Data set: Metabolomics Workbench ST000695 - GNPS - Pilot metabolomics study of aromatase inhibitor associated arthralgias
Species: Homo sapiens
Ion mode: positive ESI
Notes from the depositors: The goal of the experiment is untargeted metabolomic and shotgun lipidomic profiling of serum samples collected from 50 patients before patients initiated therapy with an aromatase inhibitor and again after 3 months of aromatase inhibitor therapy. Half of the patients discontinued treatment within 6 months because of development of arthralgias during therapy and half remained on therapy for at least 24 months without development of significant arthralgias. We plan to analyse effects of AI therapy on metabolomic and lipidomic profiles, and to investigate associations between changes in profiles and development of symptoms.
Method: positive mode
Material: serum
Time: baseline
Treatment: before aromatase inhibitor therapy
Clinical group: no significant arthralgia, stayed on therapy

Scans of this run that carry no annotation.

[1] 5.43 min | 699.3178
m/z:
184.073 654.458 675.550 654.424 640.455 119.081 119.089
norm. int.:
1000 492 333 328 324 210 175

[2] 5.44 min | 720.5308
m/z:
720.533 621.343 690.989 518.494 184.072
norm. int.:
1000 567 62 46 46

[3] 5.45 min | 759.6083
m/z:
701.556 184.073
norm. int.:
1000 312

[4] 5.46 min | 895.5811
m/z:
701.557 895.584 184.073
norm. int.:
1000 199 140

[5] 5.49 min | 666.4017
m/z:
621.343 649.337
norm. int.:
1000 129

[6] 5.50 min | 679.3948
m/z:
184.073 621.345 59.063 185.077 677.209 186.075
norm. int.:
1000 406 398 219 60 56

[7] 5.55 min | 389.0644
m/z:
195.036 116.968 371.054 389.065 134.979
norm. int.:
1000 278 148 53 41

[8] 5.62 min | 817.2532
m/z:
817.254 219.176 800.516 758.430 59.063 688.405 179.108 582.343 757.427 470.234 184.073 764.523 758.394 758.540 318.184 759.555 759.576 758.570 526.298 744.462 233.192 576.267 195.036 424.231 346.180 800.462 617.460 220.190
norm. int.:
1000 175 156 101 77 61 59 59 54 43 42 41 40 35 32 26 26 26 25 25 23 22 15 15 13 10 9 9

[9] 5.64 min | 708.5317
m/z:
708.528 691.384 455.802 648.487 624.405 184.075
norm. int.:
1000 298 74 44 44 35

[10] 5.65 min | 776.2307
m/z:
776.229 593.452 717.444 355.068 371.101 184.074 445.118 429.085 503.106 741.195 341.015 281.050 297.081 571.472 223.064 146.984 389.107 415.041 741.161 185.076 299.059 754.541 359.036
norm. int.:
1000 501 446 374 308 281 259 188 169 143 119 102 81 63 57 48 42 38 35 30 22 22 21

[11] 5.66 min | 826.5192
m/z:
826.529 767.456 643.468 808.580 184.074 621.481 768.533 741.552 823.859
norm. int.:
1000 130 125 82 21 16 8 8 6

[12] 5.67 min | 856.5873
m/z:
579.525 578.521 577.510 798.562 184.074 754.538 839.562 839.537 812.506
norm. int.:
1000 353 181 141 80 80 60 45 41

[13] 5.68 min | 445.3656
m/z:
445.372 428.367 139.079 149.129 307.307 185.116 165.097 81.071 428.390 231.141 217.119 203.106 59.061 83.088 71.093
norm. int.:
1000 209 178 164 118 91 65 60 52 51 49 48 39 31 14

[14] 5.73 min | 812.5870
m/z:
754.533 812.586 184.073
norm. int.:
1000 236 138

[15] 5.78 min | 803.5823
m/z:
219.174 220.178 786.530 221.180
norm. int.:
1000 767 283 176

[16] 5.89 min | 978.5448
m/z:
195.035 784.570 783.580 184.070 782.560 780.552 116.967 784.603 780.527
norm. int.:
1000 452 200 129 89 89 86 74 67

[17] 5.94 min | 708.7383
m/z:
184.075 703.574 185.076 186.074 125.000 187.086 502.505
norm. int.:
1000 355 286 203 100 96 57

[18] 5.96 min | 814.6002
m/z:
756.550 814.601 184.073
norm. int.:
1000 164 131

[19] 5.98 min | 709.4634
m/z:
526.510 650.519 184.070 650.545 709.468 187.083 361.263
norm. int.:
1000 741 612 293 122 63 44

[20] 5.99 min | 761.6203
m/z:
703.574 184.074 761.621
norm. int.:
1000 253 171

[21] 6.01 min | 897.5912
m/z:
703.573 897.600 184.074
norm. int.:
1000 198 160

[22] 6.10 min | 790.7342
m/z:
369.351 404.387 184.073 731.460 607.467
norm. int.:
1000 374 58 52 48

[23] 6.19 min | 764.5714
m/z:
706.534 184.073 623.501
norm. int.:
1000 739 573

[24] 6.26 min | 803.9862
m/z:
783.568 782.563 184.073 784.571 185.077
norm. int.:
1000 857 574 256 47

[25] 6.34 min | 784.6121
m/z:
184.073 185.076 186.078 782.053 125.000
norm. int.:
1000 518 232 109 44

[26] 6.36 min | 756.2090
m/z:
184.074
norm. int.:
1000

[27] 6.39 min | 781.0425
m/z:
760.569 184.073 759.565 761.575 758.563 597.478 721.472 762.580 185.076 186.075 575.506 722.480
norm. int.:
1000 996 864 543 425 250 238 165 155 68 60 40

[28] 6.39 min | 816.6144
m/z:
758.566 816.612 184.073
norm. int.:
1000 176 153

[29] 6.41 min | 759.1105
m/z:
184.073 125.000 185.076 756.131 86.098
norm. int.:
1000 90 79 50 43

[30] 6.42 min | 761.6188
m/z:
184.073 185.076 186.078 759.133
norm. int.:
1000 417 303 50

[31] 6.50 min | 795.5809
m/z:
579.530 795.572 778.552 184.072 782.564 784.586
norm. int.:
1000 599 132 130 64 62

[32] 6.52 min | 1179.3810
m/z:
758.565 782.565 784.578 808.580 783.568 759.570 184.072
norm. int.:
1000 435 394 336 138 122 95

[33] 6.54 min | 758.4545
m/z:
184.073 756.132 125.000 184.962 496.338
norm. int.:
1000 183 85 71 70

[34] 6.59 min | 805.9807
m/z:
785.584 784.580 184.073 786.585
norm. int.:
1000 869 496 209

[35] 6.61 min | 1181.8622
m/z:
785.584 784.578 759.570 786.585 758.564 760.570 184.072 787.585 796.583 761.568 808.569
norm. int.:
1000 851 488 480 414 223 127 91 72 58 50

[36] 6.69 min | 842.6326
m/z:
784.581 842.633 184.073
norm. int.:
1000 153 106

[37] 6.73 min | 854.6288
m/z:
796.581 854.633 184.073
norm. int.:
1000 196 102

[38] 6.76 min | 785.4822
m/z:
184.073 185.076 783.060
norm. int.:
1000 331 105

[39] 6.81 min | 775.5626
m/z:
775.556 386.277 760.581 385.273 772.585 184.074 773.584 761.585 634.525 390.277 391.279 185.077 768.596 186.078 757.530 762.595 509.280
norm. int.:
1000 142 119 112 102 98 81 76 74 68 50 22 13 12 7 6 6

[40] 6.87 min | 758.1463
m/z:
184.073
norm. int.:
1000

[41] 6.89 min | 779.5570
m/z:
779.557 760.580 504.342 184.072 761.591 720.527 478.322 577.512 651.438 607.556 739.470 762.595 638.440 637.556
norm. int.:
1000 196 75 67 61 50 46 35 29 25 25 15 12 8

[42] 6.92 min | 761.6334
m/z:
184.073 185.075 759.141 125.000
norm. int.:
1000 429 164 77

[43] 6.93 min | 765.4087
m/z:
761.590 184.072 185.076 580.540 186.076 760.566 624.537 624.505 579.530 187.080 497.332 125.000 751.564 505.339 763.580 478.329 479.336 750.577
norm. int.:
1000 878 476 433 353 197 145 134 115 108 100 98 98 90 86 65 59 41

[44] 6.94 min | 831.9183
m/z:
810.597 811.600 184.073 812.601
norm. int.:
1000 982 474 120

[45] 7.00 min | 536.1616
m/z:
281.050 536.165 415.035 503.112 519.134 299.062 326.965 503.090 147.064 341.017 221.085 149.045 265.020 223.058
norm. int.:
1000 960 288 251 210 195 176 118 110 86 81 72 49 47

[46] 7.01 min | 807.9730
m/z:
787.599 786.596 184.073 788.601 185.076
norm. int.:
1000 952 500 188 47

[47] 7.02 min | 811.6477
m/z:
184.073 185.075 808.995 125.000 184.961
norm. int.:
1000 383 202 79 40

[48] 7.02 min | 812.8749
m/z:
184.073 185.076 186.077 809.990 125.000
norm. int.:
1000 458 180 109 40

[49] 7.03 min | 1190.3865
m/z:
810.597 786.594 760.576 808.577 1190.374 811.594 787.603 184.073 761.576 782.571 834.604 783.570
norm. int.:
1000 574 484 375 223 138 135 134 94 68 54 51

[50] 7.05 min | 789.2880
m/z:
184.073 185.076 186.077
norm. int.:
1000 280 139

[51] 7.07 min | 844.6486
m/z:
786.596 844.646 184.073
norm. int.:
1000 161 108
